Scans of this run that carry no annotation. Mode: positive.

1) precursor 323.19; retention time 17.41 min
235.1337 5
249.0127 5
259.1994 5
263.1074 9
277.1418 16
279.1714 6
281.2648 5
287.0580 17
291.0741 6
305.0840 100

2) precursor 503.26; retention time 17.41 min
375.1420 7
421.4305 5
423.1432 4
425.3168 4
439.1764 15
441.2583 9
443.0822 8
449.1976 10
457.1465 16
458.9543 7
459.5175 4
467.2711 25
485.2004 100
486.0167 9

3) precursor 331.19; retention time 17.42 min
233.0736 10
253.1112 4
267.2027 7
269.1329 5
271.2682 6
285.1497 17
295.0862 19
299.1660 4
303.1331 6
313.1302 100

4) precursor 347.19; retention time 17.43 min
265.1446 9
283.1631 6
285.2102 5
287.1624 6
301.0918 24
303.1542 4
311.1419 19
329.1867 100
330.1366 5

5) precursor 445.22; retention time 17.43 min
271.2187 8
329.2071 8
381.1095 9
383.1603 6
384.3932 4
385.1759 5
391.2675 5
399.0603 17
400.3304 5
401.1700 13
409.1252 18
426.2532 6
427.1380 100
428.2040 5

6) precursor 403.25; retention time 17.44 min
329.0722 4
341.3553 4
343.2499 5
357.1831 14
359.3148 8
367.1182 18
385.0951 100
386.2360 4

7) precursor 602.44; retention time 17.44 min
233.1990 4
475.2558 5
523.0363 5
527.0527 5
531.1149 6
549.2930 8
556.1023 10
557.2000 9
559.3085 9
564.2585 6
566.1278 17
567.0142 19
584.1528 55
585.0170 100

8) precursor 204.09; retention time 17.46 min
125.9388 59
137.9385 10
162.0606 8
167.9129 34
176.1056 8
185.9755 100
187.0796 5

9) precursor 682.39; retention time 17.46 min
415.2980 6
619.2257 14
620.3951 7
622.3031 11
628.3152 8
629.1933 7
636.1074 15
637.1748 19
639.3760 9
645.8712 20
647.1176 23
663.5921 40
664.2825 100
665.1705 25

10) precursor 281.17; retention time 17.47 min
165.1122 7
207.0701 6
217.1291 6
219.0502 5
221.0565 8
235.0814 28
237.1266 7
245.0929 20
253.2591 11
263.0710 100
264.1006 9

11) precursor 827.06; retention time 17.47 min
264.9154 5
431.1477 7
453.1243 9
587.5611 6
674.1877 6
691.0364 6
699.1335 13
774.1301 5
778.1811 5
790.3815 27
791.1783 18
792.2859 10
808.0573 58
809.1487 100

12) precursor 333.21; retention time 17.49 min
251.2020 5
269.2791 8
273.1650 7
287.0987 15
289.0765 4
297.0937 15
305.2368 4
315.1497 100

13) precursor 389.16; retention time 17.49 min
327.1729 5
333.1959 6
343.0667 9
345.1645 7
353.1740 13
356.9750 32
371.1256 100
372.1435 4

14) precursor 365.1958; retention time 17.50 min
237.0733 4
301.0524 4
305.1720 5
319.2090 20
321.1737 5
329.2771 14
346.3227 6
347.0880 100

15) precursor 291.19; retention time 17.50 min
213.2107 5
231.1913 11
233.2154 5
235.1752 4
245.1315 18
247.0806 9
249.1903 5
255.0642 12
263.1488 7
272.2623 6
273.0564 100

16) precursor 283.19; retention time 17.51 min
134.9892 5
147.0579 4
205.1422 15
209.0582 4
223.1094 57
237.0613 14
239.1604 6
241.0982 5
247.1341 14
255.0072 9
265.1122 100
266.1928 5

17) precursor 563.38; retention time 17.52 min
499.3671 4
501.3480 10
503.2517 5
517.0231 10
519.4177 6
520.1413 5
527.2098 12
528.2164 6
545.0970 100
546.1822 17

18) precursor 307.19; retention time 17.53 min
229.2041 5
243.0958 6
245.1242 6
247.1224 9
249.1651 5
261.1067 19
263.2412 8
271.0272 21
275.1794 4
279.0412 5
288.2650 5
289.1246 100
290.0861 7

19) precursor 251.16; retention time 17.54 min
173.1246 4
179.1229 4
189.0140 5
190.9849 8
193.0268 4
205.0325 18
207.0854 5
209.0046 5
215.1591 12
223.1947 7
233.1194 100
234.0874 5

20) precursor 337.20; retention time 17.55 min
245.0207 4
273.0545 6
275.0671 5
277.1454 7
291.1097 13
292.0372 5
301.1369 16
305.2118 7
319.0669 100

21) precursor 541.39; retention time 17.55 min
290.9707 5
413.1588 5
435.2591 5
477.0428 4
478.0859 9
487.2016 7
495.2387 11
496.2052 5
497.2862 9
505.1086 22
506.1761 10
513.1769 5
523.0283 100
524.0490 16

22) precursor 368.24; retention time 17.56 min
283.3098 6
304.2332 6
305.1870 11
309.0445 7
322.0227 11
323.0661 30
324.0497 6
331.1218 5
332.0717 16
332.9160 22
336.2546 12
349.1452 7
350.2417 100
351.0737 77

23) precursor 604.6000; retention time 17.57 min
377.1409 7
433.1096 7
458.1281 7
476.1911 8
477.2990 14
541.0306 18
559.4700 13
560.2674 11
567.8953 11
568.6540 18
569.3851 23
585.6837 17
586.1937 100
587.0854 97

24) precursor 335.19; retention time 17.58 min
271.0888 10
273.1775 4
275.0983 10
289.1166 18
299.1375 25
303.1863 4
307.3519 4
317.0555 100

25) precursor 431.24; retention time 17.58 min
303.2008 4
352.9892 5
367.1479 8
371.1219 8
377.1089 5
385.1141 22
386.3737 5
387.2679 13
389.0686 5
395.1534 15
413.0672 100
413.8071 11

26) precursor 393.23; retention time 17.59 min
265.2620 4
279.0565 5
311.3061 4
329.1334 7
331.2676 4
333.1266 5
347.0779 15
348.0841 9
349.1100 7
356.7378 4
357.2962 15
361.1034 6
375.1178 100
376.1478 10

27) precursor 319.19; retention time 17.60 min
231.1052 5
245.2170 7
255.1796 5
259.0651 12
273.0728 25
275.0719 6
277.0090 4
283.0207 20
291.0521 6
301.0862 100
302.0722 4

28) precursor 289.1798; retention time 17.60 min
150.9438 4
215.1973 4
225.1841 6
229.1109 7
243.1056 16
244.1156 5
245.1421 9
247.1376 7
253.2346 8
261.0641 10
271.0445 100
271.8799 4

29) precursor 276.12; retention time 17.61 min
191.1307 12
203.0247 7
216.0913 6
230.2093 18
231.0785 8
232.1846 8
233.2078 9
234.0812 6
240.0460 7
244.1601 8
248.0845 18
257.2469 8
258.0656 100
258.9867 18

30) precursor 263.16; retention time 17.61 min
147.0267 5
161.0272 5
185.0833 8
189.0919 9
199.0724 8
203.0617 17
207.1005 8
216.9909 19
219.0368 6
220.9695 9
227.0956 7
235.2036 13
245.0593 100
246.1385 7

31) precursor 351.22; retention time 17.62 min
277.1065 5
287.0992 9
291.1700 6
293.2132 4
305.0780 23
315.0475 22
323.0740 4
333.0777 100
334.0778 6

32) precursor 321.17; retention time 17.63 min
217.2055 4
229.0054 5
247.1935 5
256.9939 7
259.0912 8
261.1122 11
275.1329 22
277.1696 6
279.2557 8
285.1386 25
293.1173 5
303.0381 100
303.7998 5
321.1725 7

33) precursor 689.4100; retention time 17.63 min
509.3770 7
517.5072 4
525.2339 6
624.8351 5
626.5289 4
627.2233 5
635.2454 5
642.8358 8
645.3810 17
653.0268 16
654.1237 9
671.0209 100
672.3741 7

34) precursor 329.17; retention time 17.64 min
237.2697 4
241.2530 5
245.1072 9
251.1943 5
267.0398 5
269.0970 6
273.0698 5
283.0901 16
285.2231 8
287.1701 6
293.2066 15
297.1837 6
301.1496 17
311.1256 100

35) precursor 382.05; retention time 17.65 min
248.1027 5
319.0928 9
336.2165 7
337.0558 11
345.2430 4
347.0477 9
354.1285 5
363.1621 8
364.1969 29
365.0343 100

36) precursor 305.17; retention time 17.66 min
231.0170 5
241.0952 5
245.1764 5
259.1023 18
261.0770 5
263.1147 5
269.1480 14
277.0717 7
287.0342 100

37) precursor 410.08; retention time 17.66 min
346.1394 13
347.1259 30
350.1781 11
363.1519 15
364.1979 16
365.0331 93
366.2151 13
373.1378 12
374.1750 25
374.9489 10
378.1242 12
391.1430 88
392.1351 100
392.9759 34

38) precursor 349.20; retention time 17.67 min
285.1853 5
289.0558 6
303.1140 13
313.1613 21
331.0874 100
331.9577 5

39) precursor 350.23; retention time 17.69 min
234.0580 5
286.2392 5
287.0682 12
296.1609 4
304.1426 15
305.1120 24
306.1982 7
314.1689 13
315.0158 10
318.1878 4
322.3035 5
331.1583 4
332.0603 100
333.0053 34

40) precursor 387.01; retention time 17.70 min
323.0324 5
327.0604 8
329.1162 4
340.2139 8
341.1116 16
342.1478 4
343.2603 7
351.2004 13
359.0644 11
368.0609 24
369.1465 100
370.0535 4

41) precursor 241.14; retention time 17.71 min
120.9801 32
135.0390 26
163.0639 15
176.9743 4
181.0544 31
185.0578 4
195.0657 12
199.0789 14
205.0338 68
213.0389 6
223.0627 100

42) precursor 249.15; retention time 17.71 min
175.0497 7
187.0485 5
189.0259 11
193.0439 9
203.0427 29
205.0650 7
207.0302 9
213.1698 6
217.0513 7
221.0287 14
231.0064 100
232.1252 5

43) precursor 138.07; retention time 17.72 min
95.9063 100
96.8983 31
109.8956 26
120.0311 14
121.0295 4

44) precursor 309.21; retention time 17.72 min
215.1005 13
235.0419 6
249.2602 8
251.1423 4
263.1160 17
265.2550 4
273.1152 23
277.0816 6
281.1062 9
291.0978 100
292.0333 6

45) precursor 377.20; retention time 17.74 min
313.2299 8
317.1920 8
319.1628 4
331.1443 20
332.0977 5
333.1551 4
341.1331 19
345.1649 7
358.1007 7
359.1616 100
360.0278 6

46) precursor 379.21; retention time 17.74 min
315.1476 6
318.9942 7
322.9702 7
332.9269 11
334.1200 4
335.1232 11
343.0777 21
344.1595 4
351.1473 6
360.1143 5
361.0867 100
362.1998 11

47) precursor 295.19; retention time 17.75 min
224.9752 9
233.1514 4
235.2550 9
237.2938 6
249.1785 24
250.1678 5
251.1475 9
253.1331 6
259.0923 12
263.0469 12
267.1278 10
277.0469 100
278.0482 6

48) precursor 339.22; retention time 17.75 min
275.1279 6
279.2683 9
293.1638 10
303.1893 22
311.2528 10
321.1071 100
322.1902 7

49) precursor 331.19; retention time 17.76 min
233.1494 4
257.0869 5
267.2385 5
269.2831 7
271.0277 14
285.1528 18
287.1215 14
289.1769 5
295.1844 20
303.0774 11
313.0848 100
314.2049 6

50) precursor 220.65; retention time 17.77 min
136.9622 10
165.0525 12
174.0346 10
174.9015 22
176.2022 12
177.0321 16
177.9960 15
178.9922 19
192.1691 16
193.1516 22
202.0332 91
203.0168 100
204.1136 13
206.1546 13

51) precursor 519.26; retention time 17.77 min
391.2031 10
447.0186 5
455.1714 8
459.1934 4
473.1391 11
475.0596 8
483.1565 31
500.0994 6
501.0940 100
502.0699 15

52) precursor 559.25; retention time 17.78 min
432.1464 5
487.3596 4
497.1976 6
505.1657 4
512.1262 4
513.2698 7
514.1529 5
515.2745 6
522.1600 5
523.0549 15
540.2805 14
541.1722 100
542.1288 11

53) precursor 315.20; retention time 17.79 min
215.1040 5
229.1864 5
241.0317 21
251.2194 8
255.1168 8
269.0304 18
271.1472 5
273.0393 7
277.0864 4
279.0836 18
287.1167 15
297.1321 100

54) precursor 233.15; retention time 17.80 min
120.9896 23
144.9906 7
149.0915 22
159.0073 28
163.0235 6
171.1050 8
173.0616 17
175.1403 7
177.1064 13
186.9816 26
189.1645 13
191.0648 31
204.9974 25
215.1135 100

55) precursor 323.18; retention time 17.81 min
263.1057 11
277.0315 22
281.1864 6
287.1433 16
291.0419 7
295.3142 7
305.0792 100
306.1838 6

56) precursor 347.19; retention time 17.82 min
283.2022 6
287.1929 7
301.2258 17
303.1125 5
311.1170 13
329.1221 100

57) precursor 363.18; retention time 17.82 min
217.1952 5
299.1917 5
303.1381 6
317.1288 13
319.1630 5
327.1476 18
331.1215 4
344.2252 4
345.1015 100
346.0597 4

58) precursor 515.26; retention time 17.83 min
387.4034 9
433.3134 5
451.2696 6
453.2449 5
455.1320 8
461.2405 9
469.1414 15
470.1143 6
471.2552 12
479.1429 23
496.0963 6
497.1706 100
498.1626 10

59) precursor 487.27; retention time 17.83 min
359.1486 5
360.2133 4
423.1566 6
425.2692 4
433.0539 5
441.1663 17
443.2108 12
451.1656 19
455.1986 5
459.3048 4
468.0650 8
469.1443 100
470.1790 7

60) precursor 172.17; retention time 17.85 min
115.9803 44
130.0205 100

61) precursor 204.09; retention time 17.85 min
125.9719 54
138.0244 10
144.1613 5
162.0262 6
167.9827 39
176.0860 7
186.0340 100

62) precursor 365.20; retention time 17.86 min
248.0205 5
286.9122 4
301.1012 7
305.1294 6
311.1143 4
319.0561 15
329.1332 16
346.1065 6
347.0614 100
348.0255 7

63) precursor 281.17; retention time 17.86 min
221.0372 5
225.0425 6
235.0570 15
237.1437 5
245.0554 18
252.9520 5
263.0797 100

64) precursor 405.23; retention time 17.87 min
277.1677 5
313.2633 5
323.0821 6
331.2144 6
341.2042 10
343.1837 6
345.2410 8
359.0717 14
360.1561 5
361.3036 10
369.1461 22
373.0761 7
377.1376 7
387.1725 100

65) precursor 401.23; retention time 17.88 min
193.0615 4
287.1676 5
327.1809 7
337.2545 7
339.1949 5
341.1440 8
347.1980 5
355.1224 16
356.1487 4
357.2251 7
365.0342 15
383.1269 100

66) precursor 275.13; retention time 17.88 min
163.0785 7
175.1895 5
187.1783 5
201.0084 38
213.1696 6
215.0559 13
216.9716 6
219.0095 20
229.1345 18
231.0662 7
233.0505 8
239.1098 7
247.2443 10
257.0556 100

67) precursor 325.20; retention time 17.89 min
261.0747 7
265.1376 12
268.1059 20
269.1357 77
271.1320 6
279.0870 22
280.0111 7
281.2124 6
283.0645 6
289.0863 18
292.9996 7
297.2056 6
307.1033 100
308.2431 12

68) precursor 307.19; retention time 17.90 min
243.1503 5
247.1846 8
251.2566 4
261.0793 18
271.1548 12
275.1479 5
279.1715 6
288.1022 5
289.0618 100

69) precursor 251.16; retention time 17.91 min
163.1837 5
177.0040 4
191.0610 11
195.0225 4
205.0539 20
209.1160 7
215.1501 6
219.1238 5
223.1628 12
233.0637 100

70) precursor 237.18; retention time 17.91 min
122.9433 5
163.0803 6
177.0968 12
191.1174 12
195.0815 9
201.0409 13
209.0902 12
219.0608 100
220.0072 5

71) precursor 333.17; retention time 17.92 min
231.0119 5
255.1631 5
259.2507 6
269.0630 10
273.1168 8
287.1373 20
289.2083 5
297.0568 16
305.3083 4
315.0707 100

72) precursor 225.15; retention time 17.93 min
94.9511 15
99.9835 7
108.9139 13
123.0280 9
137.1356 6
151.1548 8
164.9112 11
169.0066 7
179.0100 9
183.0185 10
189.1403 8
197.0849 13
207.0389 100
210.0516 27

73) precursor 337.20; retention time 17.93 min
272.9499 5
277.1833 7
283.1995 4
291.1545 13
293.2052 4
301.1038 20
305.1035 5
309.0475 4
319.0635 100

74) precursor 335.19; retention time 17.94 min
271.1729 9
275.1499 6
289.1274 16
299.1296 17
307.0999 5
317.0872 100
335.1907 4

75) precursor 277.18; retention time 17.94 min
171.1062 10
203.0199 9
213.2496 6
217.1092 12
221.0780 9
231.0549 22
233.0806 5
235.0998 12
241.1469 13
244.9901 5
249.0546 13
259.0385 100

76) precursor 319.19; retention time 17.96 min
245.0289 5
255.2104 8
259.0654 9
273.1512 21
275.0787 5
277.1518 5
283.1143 16
291.0927 6
301.0669 100

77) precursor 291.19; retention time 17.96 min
217.1715 5
227.1831 5
231.1194 6
235.0494 5
245.1538 21
247.1348 7
249.2553 7
255.0612 11
263.1735 9
273.0128 100
274.0949 5

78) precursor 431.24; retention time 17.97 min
303.2357 7
349.2168 8
353.1229 5
367.1754 6
371.2524 7
385.1801 16
386.1865 5
387.0715 10
395.2769 26
399.0378 5
403.1363 6
412.3946 9
413.1466 100
414.0586 6

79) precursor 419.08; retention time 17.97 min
362.9696 6
373.0827 10
374.2207 5
383.1658 12
389.0040 9
400.1909 16
401.1454 40
403.0265 7
404.0547 100
405.0049 24

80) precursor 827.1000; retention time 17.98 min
524.4312 24
728.2928 30
744.0029 13
746.5151 16
751.0193 28
764.2620 26
783.2786 27
789.7578 14
790.2963 27
790.8776 26
791.3853 35
808.2820 100
809.1312 54
810.1864 13

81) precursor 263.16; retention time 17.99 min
161.1516 4
175.1103 5
189.1327 9
191.1625 6
201.0880 5
203.1325 15
207.1654 6
217.0744 20
219.0090 7
221.0700 11
227.0535 8
235.0766 10
245.0164 100
246.0799 6

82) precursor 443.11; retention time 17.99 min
269.1862 5
296.9845 4
315.1948 6
361.2417 4
379.0977 9
381.2424 4
383.0918 4
389.2029 7
397.1134 25
399.0798 7
407.0591 22
424.2742 26
425.1329 100

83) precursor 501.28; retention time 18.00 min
373.2556 9
419.3413 5
427.1205 6
437.1977 4
439.1154 7
455.0797 15
457.3303 9
465.2157 20
473.4069 5
483.1010 100
483.8056 8

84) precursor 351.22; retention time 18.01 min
287.2468 6
291.2274 5
305.1053 14
307.1770 4
309.1308 5
315.2444 19
333.0150 100
334.1045 4

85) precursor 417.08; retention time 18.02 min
371.1216 13
381.0632 9
387.0053 10
398.1391 11
399.1167 55
401.0959 5
401.9859 100
403.0889 20

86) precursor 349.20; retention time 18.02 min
285.1682 5
303.0446 12
313.1095 16
321.2289 4
331.1294 100

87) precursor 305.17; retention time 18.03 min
217.0613 5
231.0334 4
241.1656 7
245.0656 10
247.1279 6
259.0959 17
261.2367 4
269.1497 13
273.0832 6
277.0820 6
286.1622 6
287.0796 100

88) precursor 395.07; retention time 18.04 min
135.0075 6
151.0329 4
162.1162 4
163.0045 6
169.0378 8
175.0130 4
179.1708 4
190.0635 5
217.1135 4
267.1284 100
349.2288 8
359.2549 8
376.2293 12
377.0574 40

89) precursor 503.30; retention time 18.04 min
375.3321 7
449.2628 5
457.1437 10
459.1434 11
467.1312 24
468.1839 4
484.4922 6
485.1931 100
486.2134 8

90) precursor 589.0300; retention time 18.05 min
461.1668 18
511.0658 6
513.1675 7
525.1183 7
527.4121 6
534.9206 9
541.9534 7
542.8903 13
544.2915 10
545.2271 10
552.2473 23
553.0837 31
570.2218 62
571.1559 100

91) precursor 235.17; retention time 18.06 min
109.1068 4
147.1070 6
151.0483 6
159.0094 5
160.9808 8
174.9982 37
179.0292 22
189.0732 15
193.0146 10
199.1632 9
207.0572 11
217.1160 100
218.1455 4

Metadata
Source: Spheciospongia vesparium
Instrument: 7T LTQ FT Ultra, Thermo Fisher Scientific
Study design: Dissolved organic matter in reef seawater was profiled to test how sponge metabolism changes its composition. Seawater entering (inhalant) and exiting (exhalent) two Caribbean sponge species was compared with off reef seawater.
This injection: material: seawater dissolved organic matter extract; setting: near-shore hard bottom reef; treatment: inhalant reef water; method: reverse phase LC, positive ESI, FT-ICR
Project: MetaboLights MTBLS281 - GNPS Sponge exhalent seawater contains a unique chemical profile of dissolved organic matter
